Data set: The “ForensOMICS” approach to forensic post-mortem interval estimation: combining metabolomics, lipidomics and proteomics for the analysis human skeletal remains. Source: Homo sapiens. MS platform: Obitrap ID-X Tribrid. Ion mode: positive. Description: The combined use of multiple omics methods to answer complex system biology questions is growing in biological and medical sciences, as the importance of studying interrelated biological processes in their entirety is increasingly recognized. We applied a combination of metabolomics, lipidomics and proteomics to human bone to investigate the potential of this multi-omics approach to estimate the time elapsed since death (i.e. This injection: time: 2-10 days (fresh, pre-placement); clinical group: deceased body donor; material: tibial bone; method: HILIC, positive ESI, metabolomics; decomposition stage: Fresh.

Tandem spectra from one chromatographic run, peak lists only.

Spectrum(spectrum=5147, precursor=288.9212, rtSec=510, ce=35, MZ=np.array([90.976, 171.137, 220.933, 57.070, 86.096, 125.052, 186.095, 65.930, 148.103, 118.857, 83.107]), height=np.array([100, 74, 45, 40, 34, 32, 29, 28, 27, 26, 26]))

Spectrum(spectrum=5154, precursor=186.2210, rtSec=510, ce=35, MZ=np.array([186.221, 57.070, 116.972, 136.865]), height=np.array([100, 77, 62, 47]))

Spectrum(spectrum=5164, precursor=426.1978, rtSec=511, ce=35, MZ=np.array([70.065, 254.112, 183.075, 354.152, 262.821, 269.304, 91.046, 225.806]), height=np.array([100, 61, 51, 34, 33, 32, 31, 31]))

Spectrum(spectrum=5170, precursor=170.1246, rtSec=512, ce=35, MZ=np.array([118.041, 58.065, 90.046, 54.972, 75.086]), height=np.array([100, 97, 63, 51, 50]))

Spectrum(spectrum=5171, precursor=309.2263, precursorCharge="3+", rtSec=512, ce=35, MZ=np.array([147.357, 147.328, 173.457, 147.377, 173.464, 249.251, 849.906, 147.347, 147.338, 147.367, 167.879, 407.447, 192.490, 300.504]), height=np.array([100, 78, 75, 73, 72, 71, 68, 67, 66, 63, 58, 57, 56, 55]))

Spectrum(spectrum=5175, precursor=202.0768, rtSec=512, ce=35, MZ=np.array([202.077, 53.922, 58.969, 54.086]), height=np.array([100, 4, 3, 3]))

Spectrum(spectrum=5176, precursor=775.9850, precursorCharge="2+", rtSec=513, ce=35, MZ=np.array([147.359, 147.368, 147.350, 173.463, 1044.369, 147.376, 1153.871, 147.342, 173.456, 133.085, 1382.442, 1437.308, 311.824, 153.589]), height=np.array([100, 94, 88, 87, 81, 63, 61, 58, 58, 57, 57, 56, 55, 54]))

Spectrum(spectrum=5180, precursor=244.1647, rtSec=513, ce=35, MZ=np.array([131.081, 86.060, 86.096, 194.062]), height=np.array([100, 73, 30, 24]))

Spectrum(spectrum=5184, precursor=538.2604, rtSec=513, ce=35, MZ=np.array([296.123, 367.160, 89.059, 424.182, 469.012, 528.078, 330.845, 490.019, 77.897, 110.958, 204.917, 181.060]), height=np.array([100, 65, 48, 36, 22, 21, 21, 21, 20, 19, 18, 18]))

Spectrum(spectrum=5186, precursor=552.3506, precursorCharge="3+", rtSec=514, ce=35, MZ=np.array([177.111, 173.458, 1533.995, 263.172, 713.276, 653.204, 244.267, 281.584, 230.144, 1080.517, 199.124, 184.226, 184.215, 402.959]), height=np.array([100, 95, 63, 59, 54, 53, 52, 52, 51, 49, 47, 47, 46, 45]))

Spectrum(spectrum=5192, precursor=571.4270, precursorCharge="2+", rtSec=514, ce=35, MZ=np.array([133.085, 173.464, 655.056, 232.057, 329.603, 1050.206, 691.324, 257.668, 435.112, 341.955, 308.767, 164.125, 197.678, 222.746]), height=np.array([100, 78, 45, 43, 42, 40, 40, 37, 36, 36, 36, 35, 33, 31]))

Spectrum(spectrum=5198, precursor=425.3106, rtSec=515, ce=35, MZ=np.array([105.022, 205.223, 82.988, 298.194, 108.911, 154.834, 140.944]), height=np.array([100, 98, 97, 96, 94, 84, 79]))

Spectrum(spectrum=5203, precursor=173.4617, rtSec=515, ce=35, MZ=np.array([173.459, 92.515, 70.599, 61.541, 59.722, 153.195, 120.694, 121.567, 70.382, 69.722, 82.139, 83.920]), height=np.array([100, 30, 29, 27, 27, 27, 26, 26, 25, 25, 24, 23]))

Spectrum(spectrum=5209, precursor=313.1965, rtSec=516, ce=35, MZ=np.array([70.065, 143.117, 313.197, 277.083, 72.080, 98.119, 64.940, 91.942]), height=np.array([100, 84, 51, 38, 31, 31, 30, 28]))

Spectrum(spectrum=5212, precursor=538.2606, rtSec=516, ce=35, MZ=np.array([424.181, 89.059, 367.161, 296.122, 133.085, 519.251, 384.682, 158.836, 322.904]), height=np.array([100, 95, 90, 89, 81, 71, 52, 50, 46]))

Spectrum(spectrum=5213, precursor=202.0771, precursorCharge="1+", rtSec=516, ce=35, MZ=np.array([202.077, 129.101, 123.943, 59.908, 77.908]), height=np.array([100, 4, 4, 3, 3]))

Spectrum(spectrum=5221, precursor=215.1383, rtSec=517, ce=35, MZ=np.array([215.138, 116.070, 72.080, 70.065, 98.983, 61.964, 90.941, 73.094]), height=np.array([100, 97, 83, 61, 49, 35, 35, 33]))

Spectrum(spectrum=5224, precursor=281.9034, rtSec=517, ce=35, MZ=np.array([90.976, 94.000, 240.238, 112.038, 196.128, 217.222, 56.906, 103.138, 63.987, 112.001, 190.798]), height=np.array([100, 67, 63, 62, 62, 62, 61, 59, 58, 58, 57]))

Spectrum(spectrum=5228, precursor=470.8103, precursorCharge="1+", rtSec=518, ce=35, MZ=np.array([173.459, 147.360, 147.370, 147.352, 147.341, 147.380, 70.653, 70.065, 76.998, 144.639, 217.644, 191.270, 147.333, 155.271]), height=np.array([100, 97, 87, 79, 62, 54, 53, 50, 46, 45, 44, 44, 43, 43]))

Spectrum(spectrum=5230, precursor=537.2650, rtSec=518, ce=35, MZ=np.array([282.278, 89.059, 133.085, 174.927, 425.518, 339.201, 235.271, 299.303, 196.917, 204.922]), height=np.array([100, 68, 62, 44, 40, 40, 39, 38, 38, 33]))

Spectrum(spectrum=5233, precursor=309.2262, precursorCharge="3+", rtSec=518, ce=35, MZ=np.array([173.459, 772.614, 887.928, 288.373, 491.391, 283.164, 334.757, 169.886, 208.363, 173.787, 208.721, 163.921, 174.136, 164.162]), height=np.array([100, 11, 9, 9, 8, 8, 7, 7, 7, 7, 7, 7, 7, 7]))

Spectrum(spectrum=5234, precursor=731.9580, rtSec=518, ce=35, MZ=np.array([89.060, 133.086, 87.044, 353.234, 415.953, 177.114, 122.849]), height=np.array([100, 68, 65, 44, 42, 41, 37]))

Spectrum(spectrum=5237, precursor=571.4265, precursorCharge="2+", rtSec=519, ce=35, MZ=np.array([173.456, 173.467, 133.085, 1122.193, 779.769, 646.813, 962.511, 236.368, 707.701, 173.429, 140.728, 140.406, 107.342]), height=np.array([100, 61, 41, 25, 25, 23, 22, 21, 21, 21, 17, 16, 15]))

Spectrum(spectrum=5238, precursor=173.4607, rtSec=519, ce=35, MZ=np.array([78.881, 76.953, 148.889, 58.913]), height=np.array([100, 99, 97, 96]))

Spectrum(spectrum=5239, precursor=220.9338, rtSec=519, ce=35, MZ=np.array([173.459, 90.976, 159.375, 67.431, 191.701, 197.247, 54.654, 69.520, 65.726, 63.713, 59.342, 62.615]), height=np.array([100, 41, 33, 32, 30, 29, 27, 26, 26, 26, 25, 24]))

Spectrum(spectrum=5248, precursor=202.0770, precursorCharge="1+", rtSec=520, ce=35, MZ=np.array([202.077, 187.939, 69.945, 65.030, 185.990]), height=np.array([100, 4, 3, 3, 3]))

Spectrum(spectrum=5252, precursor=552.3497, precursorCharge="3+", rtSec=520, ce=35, MZ=np.array([147.363, 147.353, 173.458, 971.449, 147.371, 771.068, 147.345, 1549.971, 967.001, 147.337, 239.469, 262.359, 173.465, 147.379]), height=np.array([100, 93, 75, 67, 67, 61, 59, 52, 52, 50, 46, 45, 44, 41]))

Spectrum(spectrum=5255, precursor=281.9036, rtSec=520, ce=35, MZ=np.array([90.976, 219.933, 221.106, 240.850, 268.003, 67.100]), height=np.array([100, 42, 41, 39, 36, 35]))

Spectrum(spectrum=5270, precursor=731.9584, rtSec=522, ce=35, MZ=np.array([89.060, 133.086, 696.426, 148.978, 625.889, 646.162, 406.421, 97.873, 87.898]), height=np.array([100, 82, 50, 50, 47, 46, 45, 43, 41]))

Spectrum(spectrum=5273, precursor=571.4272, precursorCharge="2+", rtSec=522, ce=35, MZ=np.array([173.458, 173.467, 133.085, 878.436, 189.579, 135.061, 222.456, 231.272, 332.573, 177.450, 158.538, 177.604, 196.566, 121.558]), height=np.array([100, 23, 19, 12, 11, 10, 10, 10, 10, 9, 9, 9, 8, 7]))

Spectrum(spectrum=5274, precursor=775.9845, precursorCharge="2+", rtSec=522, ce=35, MZ=np.array([173.457, 133.085, 506.147, 545.262, 1001.607, 1203.745, 1122.261, 513.748, 593.410, 245.011, 464.331, 460.647, 677.759, 392.373]), height=np.array([100, 56, 54, 49, 46, 46, 46, 45, 44, 43, 41, 41, 41, 40]))

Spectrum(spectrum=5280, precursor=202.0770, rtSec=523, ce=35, MZ=np.array([202.077, 132.966, 102.091, 118.145, 56.001]), height=np.array([100, 4, 4, 3, 2]))

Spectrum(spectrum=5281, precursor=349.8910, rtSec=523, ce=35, MZ=np.array([90.976, 281.996, 290.680]), height=np.array([100, 25, 22]))

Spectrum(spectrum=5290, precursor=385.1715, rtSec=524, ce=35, MZ=np.array([70.065, 324.325, 187.106, 179.091, 325.186, 240.149, 91.899]), height=np.array([100, 79, 49, 26, 26, 24, 23]))

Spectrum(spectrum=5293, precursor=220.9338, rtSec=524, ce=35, MZ=np.array([173.459, 147.358, 147.348, 147.367, 90.976, 147.375, 147.384, 92.660, 73.235, 128.544, 97.370, 54.305, 98.149, 76.756]), height=np.array([100, 96, 85, 82, 81, 67, 59, 54, 54, 50, 49, 48, 47, 47]))

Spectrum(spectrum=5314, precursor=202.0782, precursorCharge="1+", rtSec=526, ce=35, MZ=np.array([202.077, 173.460, 198.506, 157.895, 81.602, 57.349, 64.478, 130.747]), height=np.array([100, 13, 4, 3, 3, 3, 3, 3]))

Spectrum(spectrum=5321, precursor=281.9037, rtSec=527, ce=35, MZ=np.array([90.976, 138.114, 86.051, 77.054, 78.039, 98.943]), height=np.array([100, 34, 34, 34, 32, 30]))

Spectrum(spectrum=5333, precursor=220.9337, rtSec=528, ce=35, MZ=np.array([90.976, 131.060, 78.056, 212.216, 67.063, 162.910]), height=np.array([100, 37, 35, 32, 31, 31]))

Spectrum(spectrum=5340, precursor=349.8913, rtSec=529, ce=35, MZ=np.array([90.976, 281.901, 187.800, 151.096, 234.971, 147.848, 92.865, 204.210]), height=np.array([100, 25, 22, 20, 19, 19, 19, 18]))

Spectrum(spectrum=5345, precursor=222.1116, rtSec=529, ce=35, MZ=np.array([119.049, 135.044, 91.054, 70.065, 77.016, 80.952, 150.995]), height=np.array([100, 94, 91, 91, 80, 79, 72]))

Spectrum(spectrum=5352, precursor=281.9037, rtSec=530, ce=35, MZ=np.array([173.458, 90.976, 161.449, 109.474, 83.286, 56.217, 149.583, 105.786, 82.678, 139.039]), height=np.array([100, 90, 25, 24, 22, 22, 22, 21, 21, 19]))

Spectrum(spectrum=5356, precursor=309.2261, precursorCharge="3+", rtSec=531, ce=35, MZ=np.array([147.354, 173.458, 147.346, 914.005, 257.875, 147.364, 325.849, 226.728, 147.336, 262.875, 228.344, 155.497, 201.000, 194.289]), height=np.array([100, 78, 75, 65, 65, 65, 58, 53, 53, 51, 48, 48, 47, 46]))

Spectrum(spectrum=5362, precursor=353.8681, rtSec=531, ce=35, MZ=np.array([258.894, 325.872, 103.075, 87.043, 213.894, 337.270, 158.876]), height=np.array([100, 90, 76, 59, 57, 53, 51]))

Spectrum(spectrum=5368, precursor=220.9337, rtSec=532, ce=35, MZ=np.array([90.976, 147.357, 147.366, 147.377, 173.456, 173.463, 147.348, 87.044, 147.339, 113.186, 185.306, 85.440, 80.787, 193.125]), height=np.array([100, 51, 46, 44, 32, 32, 30, 30, 28, 26, 25, 24, 24, 24]))

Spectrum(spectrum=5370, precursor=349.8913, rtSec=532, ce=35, MZ=np.array([90.976, 229.922, 88.084]), height=np.array([100, 13, 11]))

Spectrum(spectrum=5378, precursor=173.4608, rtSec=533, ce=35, MZ=np.array([109.071, 139.079, 152.201, 140.067]), height=np.array([100, 98, 93, 86]))

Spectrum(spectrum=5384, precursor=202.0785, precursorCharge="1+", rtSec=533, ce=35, MZ=np.array([202.077, 176.874, 199.181, 156.925, 165.072]), height=np.array([100, 4, 4, 3, 3]))

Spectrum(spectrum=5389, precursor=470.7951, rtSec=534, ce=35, MZ=np.array([317.198, 363.860, 246.731, 260.960, 101.102, 119.022, 151.951, 442.798, 120.992, 68.038]), height=np.array([100, 96, 95, 93, 92, 92, 91, 85, 85, 82]))

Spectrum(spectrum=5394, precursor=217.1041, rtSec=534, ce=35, MZ=np.array([80.947, 217.104, 90.976, 113.031, 163.181, 199.773, 108.885, 185.817]), height=np.array([100, 93, 26, 13, 13, 12, 12, 11]))

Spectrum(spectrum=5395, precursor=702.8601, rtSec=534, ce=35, MZ=np.array([226.950, 362.925, 158.963, 90.976, 430.912, 294.938]), height=np.array([100, 48, 40, 39, 21, 10]))

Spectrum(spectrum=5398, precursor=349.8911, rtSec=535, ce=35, MZ=np.array([90.976, 281.903, 151.096, 146.079, 223.198, 64.052]), height=np.array([100, 15, 7, 6, 5, 5]))

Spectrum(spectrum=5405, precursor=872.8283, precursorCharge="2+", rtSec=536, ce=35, MZ=np.array([226.951, 430.913, 362.926, 158.963, 770.850, 702.863, 173.456, 566.887, 498.901, 838.836, 634.874, 173.466, 906.818, 974.807]), height=np.array([100, 37, 35, 23, 19, 16, 15, 14, 14, 13, 13, 12, 5, 4]))

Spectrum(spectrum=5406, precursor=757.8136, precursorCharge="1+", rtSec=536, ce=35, MZ=np.array([226.951, 158.963, 90.976, 362.925, 370.892, 237.148, 184.968, 182.007, 255.193, 136.829, 159.815, 150.912, 118.924, 118.011]), height=np.array([100, 24, 18, 14, 8, 7, 6, 6, 6, 6, 5, 5, 5, 5]))

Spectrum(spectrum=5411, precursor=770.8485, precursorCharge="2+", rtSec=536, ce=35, MZ=np.array([226.951, 430.913, 362.925, 158.963, 498.899, 173.464, 566.886, 294.938, 634.872]), height=np.array([100, 58, 45, 32, 15, 7, 6, 5, 3]))

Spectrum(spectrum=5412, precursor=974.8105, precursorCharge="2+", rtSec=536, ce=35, MZ=np.array([226.951, 430.912, 362.925, 566.886, 498.899, 158.963, 634.873, 702.860, 173.462, 770.846, 838.833, 294.938, 906.820, 974.808]), height=np.array([100, 60, 42, 31, 27, 24, 19, 14, 10, 9, 6, 6, 6, 3]))

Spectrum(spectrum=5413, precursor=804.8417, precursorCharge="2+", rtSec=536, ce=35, MZ=np.array([226.951, 430.913, 362.925, 158.963, 702.862, 498.900, 566.887, 634.874, 770.849, 838.837, 147.358, 294.938]), height=np.array([100, 39, 39, 27, 14, 14, 13, 11, 11, 6, 5, 3]))

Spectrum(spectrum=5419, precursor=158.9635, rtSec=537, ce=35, MZ=np.array([90.976]), height=np.array([100]))

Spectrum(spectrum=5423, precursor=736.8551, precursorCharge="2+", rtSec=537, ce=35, MZ=np.array([226.950, 430.912, 362.925, 158.963, 173.457, 566.886, 173.467, 498.900, 702.862, 770.847, 294.938, 634.869, 1450.842, 1442.725]), height=np.array([100, 39, 34, 30, 29, 17, 14, 12, 10, 7, 6, 5, 4, 3]))

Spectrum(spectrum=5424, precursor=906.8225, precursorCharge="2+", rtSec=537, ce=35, MZ=np.array([226.951, 430.912, 362.925, 158.963, 498.899, 566.886, 173.463, 634.872, 702.860, 294.938, 770.848, 431.915, 227.954, 838.835]), height=np.array([100, 51, 39, 24, 22, 18, 12, 10, 8, 6, 5, 5, 4, 4]))

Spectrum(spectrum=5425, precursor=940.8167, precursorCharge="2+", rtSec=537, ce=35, MZ=np.array([226.951, 430.912, 362.925, 158.963, 498.899, 702.859, 770.846, 838.833, 566.886, 634.872, 906.818, 294.938, 974.807, 1042.789]), height=np.array([100, 43, 34, 29, 19, 18, 17, 15, 14, 11, 11, 7, 6, 5]))

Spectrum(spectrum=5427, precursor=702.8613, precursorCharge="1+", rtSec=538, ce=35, MZ=np.array([226.952, 362.928, 158.965, 90.977, 430.916, 294.940]), height=np.array([100, 41, 39, 35, 21, 8]))

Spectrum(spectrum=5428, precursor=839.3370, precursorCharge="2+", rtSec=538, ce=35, MZ=np.array([226.951, 430.912, 362.925, 158.963, 498.899, 566.886, 173.459, 634.872, 294.938, 431.916, 227.954, 702.861]), height=np.array([100, 51, 36, 25, 17, 16, 7, 7, 6, 5, 5, 5]))

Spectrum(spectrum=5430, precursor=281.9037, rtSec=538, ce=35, MZ=np.array([90.976, 150.077, 128.001, 152.061]), height=np.array([100, 51, 23, 22]))

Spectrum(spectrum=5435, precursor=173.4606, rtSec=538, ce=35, MZ=np.array([152.141, 134.160, 155.136, 104.031, 114.894, 90.886]), height=np.array([100, 95, 92, 90, 88, 86]))

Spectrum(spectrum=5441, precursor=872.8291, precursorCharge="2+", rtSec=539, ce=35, MZ=np.array([226.951, 430.913, 362.926, 158.963, 702.862, 566.887, 498.900, 770.849, 634.875, 838.835, 294.938, 906.822, 173.458, 974.811]), height=np.array([100, 43, 33, 26, 19, 16, 15, 14, 10, 9, 6, 5, 5, 5]))

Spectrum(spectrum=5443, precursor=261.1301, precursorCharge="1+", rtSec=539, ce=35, MZ=np.array([261.130, 182.891, 57.037, 99.978]), height=np.array([100, 9, 7, 7]))

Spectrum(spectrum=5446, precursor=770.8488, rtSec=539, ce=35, MZ=np.array([226.951, 362.925, 430.912, 158.963, 90.976, 294.938, 498.899, 566.884]), height=np.array([100, 47, 45, 40, 25, 6, 6, 3]))

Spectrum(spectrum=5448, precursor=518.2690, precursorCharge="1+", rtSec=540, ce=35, MZ=np.array([518.268, 78.000, 302.922, 493.187, 174.985, 153.185, 215.173, 152.015]), height=np.array([100, 10, 10, 9, 9, 9, 8, 8]))

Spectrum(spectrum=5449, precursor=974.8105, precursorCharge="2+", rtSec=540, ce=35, MZ=np.array([226.951, 430.913, 362.925, 566.886, 498.900, 158.963, 634.873, 702.860, 294.938, 770.846, 906.821, 838.835, 974.805]), height=np.array([100, 62, 42, 33, 28, 24, 20, 15, 6, 6, 5, 5, 4]))

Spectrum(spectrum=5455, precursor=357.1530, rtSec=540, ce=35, MZ=np.array([357.153, 220.934, 90.976, 126.102, 262.282]), height=np.array([100, 61, 56, 39, 35]))

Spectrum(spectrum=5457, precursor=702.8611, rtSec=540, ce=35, MZ=np.array([226.950, 362.925, 158.963, 90.976, 430.912, 294.938]), height=np.array([100, 42, 37, 36, 23, 9]))

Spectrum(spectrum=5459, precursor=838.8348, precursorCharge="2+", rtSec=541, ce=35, MZ=np.array([226.951, 430.912, 362.925, 158.963, 498.899, 566.885, 173.457, 634.873, 294.938, 702.859, 173.467]), height=np.array([100, 65, 37, 26, 21, 18, 8, 7, 6, 4, 4]))

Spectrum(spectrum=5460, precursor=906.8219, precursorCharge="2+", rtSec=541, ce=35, MZ=np.array([226.951, 430.913, 362.925, 158.963, 498.900, 566.886, 634.873, 173.465, 702.860, 173.455, 770.849, 294.938]), height=np.array([100, 52, 36, 26, 26, 23, 12, 11, 6, 6, 5, 5]))

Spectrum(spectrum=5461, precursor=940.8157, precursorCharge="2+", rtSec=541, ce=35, MZ=np.array([226.951, 430.913, 362.925, 158.963, 906.821, 498.899, 634.871, 770.849, 294.938, 566.888, 173.458, 838.835, 1246.380, 702.862]), height=np.array([100, 52, 37, 18, 16, 13, 11, 10, 10, 10, 9, 7, 7, 6]))

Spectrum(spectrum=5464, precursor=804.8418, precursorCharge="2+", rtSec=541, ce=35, MZ=np.array([226.951, 173.463, 362.926, 430.912, 158.963, 702.864, 566.887, 838.833, 727.509, 498.899, 330.222, 577.291, 564.582, 1288.753]), height=np.array([100, 97, 45, 42, 31, 23, 19, 11, 10, 10, 9, 9, 9, 8]))

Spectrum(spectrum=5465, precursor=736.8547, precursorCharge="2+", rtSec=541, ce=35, MZ=np.array([226.951, 173.461, 430.911, 362.925, 158.964, 566.886, 1116.437, 445.359, 1186.117, 1451.055, 976.396, 376.786, 444.485, 513.531]), height=np.array([100, 98, 43, 32, 31, 25, 21, 18, 18, 17, 17, 17, 16, 16]))

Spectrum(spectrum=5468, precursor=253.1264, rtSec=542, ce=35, MZ=np.array([253.126, 212.793, 167.813, 184.888, 152.891, 176.176, 199.810, 159.851, 173.075, 114.992]), height=np.array([100, 50, 50, 50, 42, 41, 40, 39, 39, 37]))

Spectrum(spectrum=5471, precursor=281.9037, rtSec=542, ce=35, MZ=np.array([90.976, 104.081, 166.848]), height=np.array([100, 11, 11]))

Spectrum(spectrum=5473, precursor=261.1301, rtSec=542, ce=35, MZ=np.array([261.129, 173.465, 173.456, 62.751, 196.447, 193.493, 105.657, 83.090, 168.433]), height=np.array([100, 81, 56, 18, 17, 17, 15, 15, 15]))

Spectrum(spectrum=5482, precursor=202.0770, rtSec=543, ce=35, MZ=np.array([202.077, 173.458, 147.358, 147.366, 147.375, 147.348, 147.330, 147.338, 132.699, 173.465, 99.836, 186.393, 68.857, 55.557]), height=np.array([100, 7, 6, 6, 5, 4, 4, 4, 4, 4, 4, 3, 3, 3]))

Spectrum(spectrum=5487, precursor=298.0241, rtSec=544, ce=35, MZ=np.array([162.050, 87.044, 161.125, 205.100, 205.786, 101.853, 207.857, 214.000]), height=np.array([100, 37, 19, 18, 17, 16, 15, 15]))

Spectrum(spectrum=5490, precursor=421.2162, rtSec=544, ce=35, MZ=np.array([421.216, 90.976, 117.987, 216.922, 80.947, 325.872, 305.941, 263.917, 164.098]), height=np.array([100, 76, 71, 48, 38, 34, 30, 30, 22]))

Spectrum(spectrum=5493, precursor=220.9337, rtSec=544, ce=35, MZ=np.array([90.976, 151.122, 111.135, 133.072, 69.075]), height=np.array([100, 27, 25, 24, 24]))

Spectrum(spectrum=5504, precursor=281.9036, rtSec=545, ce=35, MZ=np.array([173.458, 90.976, 217.716, 92.152, 119.628, 114.496, 83.235, 184.042, 73.853, 162.415, 183.618, 160.753, 152.468, 56.707]), height=np.array([100, 90, 23, 22, 22, 21, 21, 21, 21, 20, 19, 19, 18, 18]))

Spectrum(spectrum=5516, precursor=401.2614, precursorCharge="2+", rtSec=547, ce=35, MZ=np.array([173.461, 147.355, 147.346, 147.365, 147.373, 467.020, 274.132, 377.778, 466.598, 202.851, 120.025, 139.658, 147.382, 130.036]), height=np.array([100, 79, 77, 76, 61, 52, 51, 47, 47, 42, 36, 35, 35, 35]))

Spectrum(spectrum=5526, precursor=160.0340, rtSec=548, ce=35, MZ=np.array([160.034, 147.362, 147.380, 147.353, 147.371, 86.814, 138.782, 83.590, 108.320, 147.424, 119.945, 76.505, 72.116, 50.588]), height=np.array([100, 41, 37, 34, 27, 24, 22, 22, 21, 20, 20, 19, 19, 19]))

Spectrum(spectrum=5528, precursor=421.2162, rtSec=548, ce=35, MZ=np.array([421.216, 90.976, 160.034, 277.868, 67.976, 217.046, 223.161, 170.879, 72.019, 182.909, 201.183]), height=np.array([100, 15, 14, 12, 11, 11, 11, 11, 11, 11, 11]))

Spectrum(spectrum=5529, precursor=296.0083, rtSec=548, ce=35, MZ=np.array([160.034, 227.024, 104.071, 69.086, 94.964]), height=np.array([100, 11, 11, 10, 9]))

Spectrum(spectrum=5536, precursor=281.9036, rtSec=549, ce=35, MZ=np.array([173.458, 90.976, 223.900, 67.508, 67.710, 69.795, 66.124, 68.741, 72.794, 271.829, 57.303, 115.690]), height=np.array([100, 65, 24, 23, 22, 21, 21, 21, 21, 21, 21, 20]))

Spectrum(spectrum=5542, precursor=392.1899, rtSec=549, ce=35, MZ=np.array([392.190, 333.152, 222.121, 279.141, 348.065, 198.241, 232.190, 74.096, 216.233, 69.882]), height=np.array([100, 8, 5, 4, 4, 4, 4, 3, 3, 3]))

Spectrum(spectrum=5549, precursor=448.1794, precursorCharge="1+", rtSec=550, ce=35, MZ=np.array([448.179, 250.115, 430.701, 205.948, 68.079, 317.843, 173.784, 263.297]), height=np.array([100, 4, 3, 3, 2, 2, 2, 2]))
